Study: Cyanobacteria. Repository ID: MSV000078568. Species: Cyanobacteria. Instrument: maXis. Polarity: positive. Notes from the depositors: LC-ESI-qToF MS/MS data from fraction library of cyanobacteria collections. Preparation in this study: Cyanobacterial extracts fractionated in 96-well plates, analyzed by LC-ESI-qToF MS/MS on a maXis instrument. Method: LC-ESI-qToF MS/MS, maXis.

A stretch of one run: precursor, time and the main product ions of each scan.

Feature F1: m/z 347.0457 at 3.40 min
262.1610	100
303.1507	96
345.1966	92
266.0938	91
253.1135	78
187.1151	70
133.0858	69
219.0670	69
167.1447	67
155.0602	66
219.1407	66
250.1854	66
269.1084	64
207.1369	61
325.7101	61
201.1742	60
241.0876	60
147.0119	59
105.0725	58
211.1170	58
227.1115	56
228.1580	56

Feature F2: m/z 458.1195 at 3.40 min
351.2448	100
429.2912	44
215.1190	34
428.2917	26
438.2752	22
456.3027	19
439.2765	17
352.2452	16
297.2039	15
443.2609	15
265.1370	14
340.1885	14
383.6533	14
399.8651	14
164.0664	14
233.0810	13
164.0383	13
281.1665	12
275.1621	12
109.0701	12
204.0636	12
211.0533	12

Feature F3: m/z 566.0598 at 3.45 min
534.2598	100
535.2527	73
564.2675	36
546.2793	34
213.1054	33
408.2419	33
278.0417	32
401.1478	31
413.2391	31
439.1855	30
537.2468	30
461.0974	30
563.2378	29
222.1205	29
270.1674	29
315.1835	29
381.1434	29
172.0663	28
195.1127	28
265.0983	28
495.2002	28
536.4630	28

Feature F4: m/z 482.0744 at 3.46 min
458.3035	100
440.2881	60
468.2844	56
434.2771	39
351.2397	37
422.2810	37
241.1363	36
450.2768	32
370.2127	32
268.1462	31
270.1736	31
343.2010	29
253.1670	28
452.2865	27
324.1990	26
342.1897	25
356.1962	24
312.2040	24
255.1488	23
265.1740	23
325.2117	23
438.2821	23

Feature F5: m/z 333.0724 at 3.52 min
253.1411	100
331.1910	97
254.1433	30
134.9542	29
155.0875	25
150.0948	24
192.0583	24
282.1950	24
147.0795	22
220.0874	22
295.7703	22
219.0759	22
241.1124	22
279.1112	21
281.1930	21
153.0520	21
161.1001	20
253.0961	20
317.2101	20
151.0398	20
252.1156	20
331.1451	20

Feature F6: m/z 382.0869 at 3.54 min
318.2392	100
379.2440	52
380.2501	17
321.1751	16
319.2509	16
313.1587	15
171.1044	14
260.1972	14
111.1303	12
148.0754	11
235.0968	11
379.2052	11
335.1799	11
126.0930	11
165.0800	10
306.1747	10
342.1023	10
116.9680	10
171.0575	10
229.1180	10
266.1037	10
288.8058	10

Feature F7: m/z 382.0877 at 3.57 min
318.2413	100
379.2484	26
288.2318	24
260.1971	22
379.2105	21
305.1762	15
247.1407	15
222.1147	15
289.1749	15
148.0762	13
319.2476	13
380.2405	13
278.1316	12
353.9978	12
362.2037	12
323.2048	12
320.2385	12
197.1304	11
277.1971	11
380.2154	11
299.0634	11
334.1472	11

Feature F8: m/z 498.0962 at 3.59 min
466.2697	100
474.2969	75
332.1615	71
398.2050	27
384.1908	25
288.0969	22
327.2421	21
468.2833	20
217.1072	20
454.3007	19
467.2751	19
280.1551	18
413.2368	18
330.1422	17
281.1434	17
450.2653	17
289.1123	16
482.2489	16
335.2107	16
205.1371	15
260.1001	15
440.2225	15

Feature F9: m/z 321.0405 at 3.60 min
162.9746	100
240.9887	58
180.9840	31
201.1040	16
245.0801	14
135.1186	12
319.2286	11
233.0298	11
164.9745	10
319.1829	10
261.1517	10
269.1285	9
171.1226	9
233.1118	9
217.1658	9
175.1423	8
231.0487	8
244.1724	8
319.1499	8
181.9897	8
242.9848	8
66.9532	8

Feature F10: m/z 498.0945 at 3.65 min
474.2952	100
359.2234	18
231.1518	13
332.1638	11
344.1938	11
313.1875	10
309.1973	10
241.1362	10
484.2813	10
188.0914	9
244.1196	9
482.3115	9
273.1954	9
339.2106	9
358.2131	9
283.1842	9
389.2445	9
191.1201	9
239.1515	9
257.1331	9
285.1877	9
330.1447	9

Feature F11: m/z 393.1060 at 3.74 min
391.2458	100
357.2023	31
158.1236	10
195.1378	10
353.1038	9
377.2089	9
272.1406	8
294.1781	8
303.1159	8
351.2084	8
391.1982	8
118.0490	8
342.8616	8
313.6808	7
203.1384	7
213.1609	7
389.7975	7
197.0188	7
373.1902	7
255.0316	7
258.1141	7
391.2950	7

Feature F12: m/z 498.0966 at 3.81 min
474.2974	100
344.1936	76
297.1931	46
311.2080	42
366.2163	39
468.2826	37
359.2101	37
201.1030	35
423.2477	34
362.2065	33
466.2686	33
361.2444	33
203.1158	30
436.3051	29
456.2869	29
333.2115	29
440.2952	29
223.1275	27
399.2217	27
471.3165	27
332.1590	27
327.1990	27
